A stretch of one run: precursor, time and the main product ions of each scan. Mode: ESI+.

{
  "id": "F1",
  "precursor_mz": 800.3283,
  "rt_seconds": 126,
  "ions": [[261.1237, 2.3], [280.0965, 100.0], [281.0995, 6.6], [282.0934, 2.4], [283.1050, 4.9], [345.0761, 2.8], [410.1548, 9.0], [410.6552, 4.6], [540.2119, 23.7], [540.7137, 16.9], [541.2137, 6.4], [670.2686, 2.2]]
}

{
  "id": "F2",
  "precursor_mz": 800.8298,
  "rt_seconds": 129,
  "ions": [[261.1232, 2.2], [280.0970, 100.0], [281.0993, 6.0], [283.1049, 10.9], [345.0746, 3.3], [410.1550, 9.5], [410.6565, 4.2], [540.2125, 22.9], [540.7136, 13.9], [541.2130, 4.8], [541.7147, 2.3]]
}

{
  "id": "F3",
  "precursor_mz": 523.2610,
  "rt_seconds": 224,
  "ions": [[233.1265, 16.1], [311.0684, 5.0], [313.1268, 100.0], [314.1290, 14.1], [329.0781, 5.1], [331.1373, 12.3]]
}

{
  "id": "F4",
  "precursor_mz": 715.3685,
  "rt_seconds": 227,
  "ions": [[84.9591, 4.9], [249.0895, 4.6], [267.1005, 5.4], [285.1100, 3.8], [295.0956, 89.8], [296.0988, 10.8], [303.1222, 2.7], [313.1058, 100.0], [314.1095, 12.6], [331.1167, 48.5], [332.1208, 4.8], [505.2320, 67.0], [506.2343, 18.5], [507.2408, 3.1], [523.2430, 26.1], [524.2469, 8.5]]
}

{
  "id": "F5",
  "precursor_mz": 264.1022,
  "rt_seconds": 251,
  "ions": [[91.0538, 29.0], [120.0800, 22.7], [219.0912, 100.0], [262.0954, 23.8]]
}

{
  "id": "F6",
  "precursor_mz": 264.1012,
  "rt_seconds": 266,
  "ions": [[70.0643, 13.2], [91.0536, 7.9], [120.0807, 9.9], [138.0560, 7.9], [151.0457, 7.1], [160.0505, 12.2], [169.0561, 8.8], [199.0617, 14.0], [219.0914, 9.4], [262.0984, 12.2], [264.1028, 100.0]]
}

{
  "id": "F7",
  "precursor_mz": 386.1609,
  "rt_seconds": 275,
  "ions": [[70.0640, 4.3], [120.0798, 10.5], [245.1266, 8.3], [264.1011, 100.0], [265.1038, 8.2], [283.0749, 15.7], [301.0865, 11.8], [319.0967, 7.6]]
}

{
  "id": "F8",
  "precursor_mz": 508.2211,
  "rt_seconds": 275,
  "ions": [[245.1290, 2.4], [264.1017, 29.1], [267.1100, 100.0], [268.1142, 3.7], [386.1617, 2.2]]
}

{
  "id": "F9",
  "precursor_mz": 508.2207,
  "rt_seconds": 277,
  "ions": [[245.1282, 2.5], [264.1016, 26.8], [267.1101, 100.0], [268.1134, 4.3], [283.0753, 2.1], [386.1612, 2.8]]
}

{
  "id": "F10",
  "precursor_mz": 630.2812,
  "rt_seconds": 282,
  "ions": [[245.1286, 2.2], [264.1016, 100.0], [265.1034, 6.5], [386.1617, 25.2], [386.6634, 13.4], [387.1654, 4.3], [389.1696, 2.6], [508.2213, 2.1]]
}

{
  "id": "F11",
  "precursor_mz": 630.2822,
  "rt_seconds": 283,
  "ions": [[245.1278, 2.3], [264.1015, 100.0], [265.1045, 6.9], [386.1620, 27.2], [386.6643, 12.3], [387.1648, 3.4], [389.1711, 2.5], [508.2230, 2.0]]
}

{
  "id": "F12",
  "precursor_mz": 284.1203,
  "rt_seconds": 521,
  "ions": [[91.0536, 11.8], [119.0486, 100.0], [120.0516, 5.3]]
}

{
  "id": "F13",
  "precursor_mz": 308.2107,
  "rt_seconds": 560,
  "ions": [[81.0705, 50.1], [83.0857, 53.6], [93.0704, 43.1], [95.0854, 90.1], [109.1014, 85.7], [111.1174, 45.1], [119.0848, 45.1], [217.1944, 46.8], [235.2057, 65.6], [253.2159, 95.7], [291.1641, 100.0], [299.2039, 99.0], [308.2087, 69.7]]
}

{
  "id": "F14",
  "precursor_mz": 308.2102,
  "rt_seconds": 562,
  "ions": [[69.0692, 42.7], [81.0701, 59.5], [95.0855, 88.9], [97.1006, 73.0], [111.1163, 48.0], [133.1004, 42.3], [217.1949, 53.0], [235.2062, 46.7], [253.2138, 77.7], [291.1625, 74.4], [299.2046, 100.0], [308.2090, 79.4]]
}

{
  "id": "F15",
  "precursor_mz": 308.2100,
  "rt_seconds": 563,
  "ions": [[81.0698, 74.9], [95.0852, 68.5], [253.2151, 100.0], [299.2059, 73.9]]
}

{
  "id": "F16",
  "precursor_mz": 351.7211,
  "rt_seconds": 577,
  "ions": [[208.1092, 16.4], [217.1144, 65.6], [342.7148, 20.8], [343.2190, 13.3], [351.7216, 100.0]]
}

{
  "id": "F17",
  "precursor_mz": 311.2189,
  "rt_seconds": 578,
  "ions": [[207.6049, 3.7], [216.6129, 11.2], [311.2182, 100.0]]
}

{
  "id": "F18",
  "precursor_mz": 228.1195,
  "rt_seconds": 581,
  "ions": [[140.0374, 48.6], [183.0839, 20.3], [208.1080, 65.1], [217.1136, 100.0]]
}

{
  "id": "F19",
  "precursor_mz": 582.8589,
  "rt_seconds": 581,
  "ions": [[376.2605, 4.8], [395.2336, 100.0], [395.7341, 43.8], [396.2352, 11.6], [396.7358, 2.3], [404.2385, 55.0], [404.7405, 25.5], [405.2418, 6.7], [582.8578, 56.3]]
}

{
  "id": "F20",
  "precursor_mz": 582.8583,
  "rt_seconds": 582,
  "ions": [[376.2594, 5.1], [395.2328, 100.0], [395.7348, 53.0], [396.2358, 14.1], [396.7365, 2.0], [397.2304, 2.9], [404.2391, 54.1], [404.7396, 28.9], [405.2416, 7.0], [582.8577, 54.7]]
}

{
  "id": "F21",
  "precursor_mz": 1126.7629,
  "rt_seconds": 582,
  "ions": [[376.2594, 100.0], [377.2622, 21.8], [378.2669, 2.7], [394.2696, 2.7], [751.5100, 24.6], [752.5156, 9.9], [753.5182, 2.4]]
}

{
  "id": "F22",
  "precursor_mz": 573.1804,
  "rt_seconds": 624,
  "ions": [[83.0486, 4.3], [91.0541, 28.5], [119.0852, 100.0], [120.0884, 7.8], [163.0147, 5.0], [260.9911, 3.3], [377.0553, 16.5], [417.0883, 3.5], [455.0987, 9.8], [495.1321, 10.7], [573.1783, 55.7]]
}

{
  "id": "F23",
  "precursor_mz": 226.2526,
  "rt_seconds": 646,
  "ions": [[83.0848, 3.6], [226.2529, 100.0]]
}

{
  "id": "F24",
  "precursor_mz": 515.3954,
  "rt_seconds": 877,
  "ions": [[85.1005, 3.7], [95.0848, 3.5], [112.0275, 100.0], [121.0328, 12.4], [131.0011, 7.5], [223.0479, 31.4], [231.1418, 34.0], [295.1931, 8.7], [313.2033, 7.2], [331.2144, 5.4], [350.2572, 66.2], [350.7592, 30.0], [351.2596, 13.9], [387.2429, 11.2], [515.3956, 26.5]]
}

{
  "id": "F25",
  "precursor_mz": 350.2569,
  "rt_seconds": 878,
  "ions": [[81.0094, 7.3], [112.0272, 100.0], [121.0321, 11.8], [131.0011, 58.3], [149.0107, 23.4], [223.0473, 20.6], [231.1417, 51.3], [295.1934, 26.6], [313.2043, 28.1], [331.2163, 21.1], [350.2562, 99.7]]
}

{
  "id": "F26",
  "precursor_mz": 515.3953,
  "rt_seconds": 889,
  "ions": [[85.1009, 4.4], [95.0847, 4.1], [109.0997, 3.2], [112.0274, 25.1], [131.0008, 12.9], [149.0109, 3.1], [197.0801, 4.5], [223.0480, 24.0], [231.1418, 41.8], [240.1465, 4.8], [295.1932, 19.6], [296.1962, 4.1], [313.2037, 14.2], [313.2723, 3.3], [331.2148, 8.9], [350.2563, 100.0], [350.7583, 39.5], [351.2593, 11.0], [387.2394, 18.8], [388.2437, 4.4], [405.2512, 3.7], [515.3935, 36.8]]
}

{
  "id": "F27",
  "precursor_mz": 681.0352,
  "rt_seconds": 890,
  "ions": [[231.1420, 4.8], [350.2567, 31.9], [350.7585, 13.9], [351.2599, 3.6], [353.2649, 100.0], [354.2682, 9.1], [515.3940, 13.2], [515.8960, 8.5], [516.3975, 3.3]]
}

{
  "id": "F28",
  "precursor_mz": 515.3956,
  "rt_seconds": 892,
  "ions": [[85.1013, 7.5], [95.0853, 7.7], [109.1006, 4.1], [112.0279, 29.9], [131.0018, 14.6], [149.0127, 4.0], [223.0486, 27.2], [231.1431, 42.5], [240.1487, 7.8], [295.1943, 24.4], [296.1978, 3.6], [313.2048, 15.6], [313.2749, 5.0], [331.2162, 10.4], [350.2576, 100.0], [350.7589, 37.1], [351.2607, 10.3], [359.2638, 3.7], [387.2419, 17.6], [388.2469, 3.8], [405.2534, 5.5], [515.3959, 37.2]]
}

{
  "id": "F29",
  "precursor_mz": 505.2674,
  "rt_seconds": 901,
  "ions": [[123.1161, 8.2], [124.1117, 21.8], [130.0638, 2.1], [136.0516, 100.0], [137.0551, 4.3], [138.0488, 17.7], [162.0676, 4.3], [218.1305, 3.8], [505.2669, 38.5]]
}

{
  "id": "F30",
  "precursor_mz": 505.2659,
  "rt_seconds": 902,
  "ions": [[74.0595, 2.1], [81.0695, 2.5], [123.1160, 6.6], [124.1116, 25.8], [136.0516, 100.0], [137.0553, 4.4], [138.0484, 16.5], [162.0673, 4.2], [218.1302, 2.3], [390.2806, 2.6], [505.2660, 27.8]]
}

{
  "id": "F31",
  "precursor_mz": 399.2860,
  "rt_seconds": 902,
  "ions": [[95.0854, 4.3], [339.2647, 43.8], [340.2679, 9.2], [399.2865, 100.0]]
}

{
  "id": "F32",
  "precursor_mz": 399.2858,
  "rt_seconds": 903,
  "ions": [[339.2656, 21.9], [340.2679, 4.3], [399.2860, 100.0]]
}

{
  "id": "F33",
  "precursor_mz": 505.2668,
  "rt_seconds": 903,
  "ions": [[123.1169, 9.1], [124.1118, 28.9], [136.0521, 100.0], [137.0555, 6.5], [138.0491, 22.0], [162.0665, 4.3], [218.1301, 4.6], [242.0814, 10.7], [390.2804, 4.1], [505.2664, 47.9]]
}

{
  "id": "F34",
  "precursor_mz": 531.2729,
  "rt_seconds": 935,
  "ions": [[119.0847, 100.0], [120.0881, 7.9], [133.0643, 11.2], [197.0803, 13.0], [263.1278, 6.9], [531.2732, 5.0]]
}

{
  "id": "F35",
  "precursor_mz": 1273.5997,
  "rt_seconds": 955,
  "ions": [[581.2425, 13.9], [582.2456, 4.2], [637.3054, 100.0], [638.3085, 34.1], [639.3113, 6.9], [1273.6047, 37.6]]
}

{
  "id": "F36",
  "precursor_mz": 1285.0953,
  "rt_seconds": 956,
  "ions": [[581.2413, 9.5], [582.2443, 3.3], [637.3051, 100.0], [638.3076, 37.1], [639.3106, 8.3], [654.3296, 3.3], [659.2870, 61.1], [660.2918, 21.6], [661.2938, 3.8], [966.4453, 8.4], [966.9466, 10.3], [967.4479, 5.4], [967.9441, 2.2], [1273.6027, 39.0], [1274.6083, 27.1], [1275.6127, 10.7], [1276.6150, 3.3], [1285.0964, 22.3]]
}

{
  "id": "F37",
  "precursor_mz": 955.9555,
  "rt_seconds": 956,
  "ions": [[525.1785, 3.1], [581.2422, 29.5], [582.2464, 9.3], [637.3046, 100.0], [638.3080, 35.3], [639.3108, 6.9]]
}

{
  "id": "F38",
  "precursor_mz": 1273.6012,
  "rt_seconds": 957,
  "ions": [[581.2427, 15.8], [582.2455, 4.6], [637.3052, 100.0], [638.3082, 33.6], [639.3115, 6.8], [1273.6044, 55.2]]
}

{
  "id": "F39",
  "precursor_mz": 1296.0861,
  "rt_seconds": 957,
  "ions": [[637.3066, 7.1], [638.3093, 3.1], [659.2869, 100.0], [659.7924, 3.4], [660.2902, 35.6], [661.2925, 7.3], [974.9487, 2.0], [975.4586, 2.7], [977.4362, 15.5], [977.9379, 16.8], [978.4388, 10.9], [978.9391, 3.9], [1292.5747, 2.6], [1293.0813, 4.9], [1293.5924, 7.2], [1294.0999, 4.6], [1296.0869, 32.9]]
}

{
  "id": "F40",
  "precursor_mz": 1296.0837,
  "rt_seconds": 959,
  "ions": [[637.3052, 5.2], [638.3112, 2.7], [659.2866, 100.0], [659.7894, 3.1], [660.2894, 36.5], [661.2917, 7.2], [975.4590, 2.2], [977.4359, 15.1], [977.9373, 15.9], [978.4383, 8.9], [978.9413, 3.4], [1293.0865, 3.1], [1293.5934, 4.8], [1294.1029, 3.4], [1296.0858, 31.2]]
}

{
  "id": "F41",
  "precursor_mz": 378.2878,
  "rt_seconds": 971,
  "ions": [[112.0270, 100.0], [131.0005, 52.7], [149.0105, 15.2], [223.0474, 31.4], [245.1569, 9.6], [323.2241, 18.1], [341.2351, 17.4], [378.2864, 83.9]]
}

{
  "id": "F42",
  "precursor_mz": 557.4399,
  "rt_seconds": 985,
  "ions": [[71.0851, 4.2], [85.0999, 7.2], [95.0853, 7.1], [112.0273, 27.9], [131.0009, 9.4], [149.0115, 4.1], [197.1290, 5.0], [223.0484, 22.3], [245.1584, 64.7], [254.1627, 9.2], [323.2253, 18.1], [341.2354, 14.7], [341.3020, 7.1], [359.2468, 7.2], [378.2884, 100.0], [378.7906, 44.5], [379.2920, 10.5], [379.7891, 3.8], [415.2738, 20.8], [416.2806, 4.3], [433.2822, 4.2], [557.4434, 72.4]]
}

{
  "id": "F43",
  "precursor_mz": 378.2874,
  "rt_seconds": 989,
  "ions": [[85.1008, 11.2], [95.0846, 7.5], [112.0275, 24.5], [121.0321, 6.9], [131.0010, 41.6], [223.0483, 13.8], [323.2241, 32.1], [341.2368, 17.5], [341.3049, 8.9], [359.2473, 16.8], [378.2877, 100.0]]
}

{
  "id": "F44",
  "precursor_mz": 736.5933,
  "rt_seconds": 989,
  "ions": [[245.1572, 3.1], [378.2889, 24.4], [378.7901, 12.2], [379.2910, 4.6], [381.2968, 100.0], [382.3004, 15.3], [557.4418, 15.5], [557.9432, 11.2], [558.4443, 5.0]]
}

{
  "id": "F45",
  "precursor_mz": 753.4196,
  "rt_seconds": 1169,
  "ions": [[101.0704, 7.6], [119.0849, 5.2], [753.4175, 100.0]]
}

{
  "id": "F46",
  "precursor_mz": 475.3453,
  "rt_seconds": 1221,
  "ions": [[136.9543, 8.3], [150.9695, 18.6], [152.9494, 10.4], [166.9650, 8.5], [182.9595, 4.7], [193.0169, 76.7], [194.0174, 18.9], [195.0141, 5.5], [207.0312, 7.6], [209.0123, 15.4], [210.0123, 5.7], [211.0281, 14.3], [227.0232, 7.2], [247.0620, 4.8], [249.0796, 34.2], [250.0792, 6.7], [265.0748, 10.6], [267.0905, 17.1], [283.0860, 7.2], [305.1426, 7.4], [321.1385, 5.5], [475.3474, 100.0]]
}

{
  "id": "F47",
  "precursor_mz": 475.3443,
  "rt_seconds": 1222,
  "ions": [[136.9542, 16.5], [150.9698, 31.7], [152.9490, 13.0], [166.9649, 16.1], [182.9600, 7.2], [193.0170, 100.0], [194.0175, 17.4], [195.0149, 5.9], [207.0328, 10.8], [209.0121, 25.7], [211.0281, 19.9], [225.0070, 5.1], [227.0238, 8.7], [247.0634, 5.1], [249.0793, 42.5], [250.0799, 8.6], [265.0753, 16.0], [267.0906, 20.2], [283.0859, 11.2], [305.1421, 9.9], [321.1359, 5.0], [475.3465, 85.6]]
}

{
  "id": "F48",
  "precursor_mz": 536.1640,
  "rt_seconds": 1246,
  "ions": [[73.0470, 30.4], [147.0660, 52.1], [148.0678, 7.1], [149.0450, 34.9], [167.0562, 7.0], [207.0326, 6.8], [221.0855, 14.9], [225.0435, 9.6], [281.0515, 100.0], [282.0521, 27.0], [283.0505, 10.7], [299.0630, 70.8], [300.0630, 18.3], [301.0607, 8.4], [326.9667, 16.2], [344.9781, 11.8], [415.0363, 9.0], [503.1089, 29.9], [504.1112, 14.3], [519.1401, 18.8], [520.1423, 9.2], [536.1672, 20.3]]
}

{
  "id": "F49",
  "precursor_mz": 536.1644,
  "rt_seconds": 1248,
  "ions": [[73.0469, 32.4], [147.0659, 50.1], [148.0670, 7.3], [149.0451, 38.4], [221.0852, 11.9], [225.0444, 10.1], [239.0966, 7.5], [281.0517, 100.0], [282.0520, 25.5], [283.0504, 11.7], [299.0627, 73.2], [300.0641, 18.7], [301.0606, 7.4], [326.9669, 14.0], [344.9774, 13.0], [415.0379, 8.3], [503.1084, 31.9], [504.1096, 12.8], [505.1054, 8.6], [519.1397, 20.7], [520.1404, 8.1], [536.1656, 19.7]]
}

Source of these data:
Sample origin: Burkholderia
MS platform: impact
Extract: ethyl acetate
Strain: Burkholderia thailandensis E264
Time: 24 h
Medium: LB
Dataset: Burkholderia trimethoprim LB
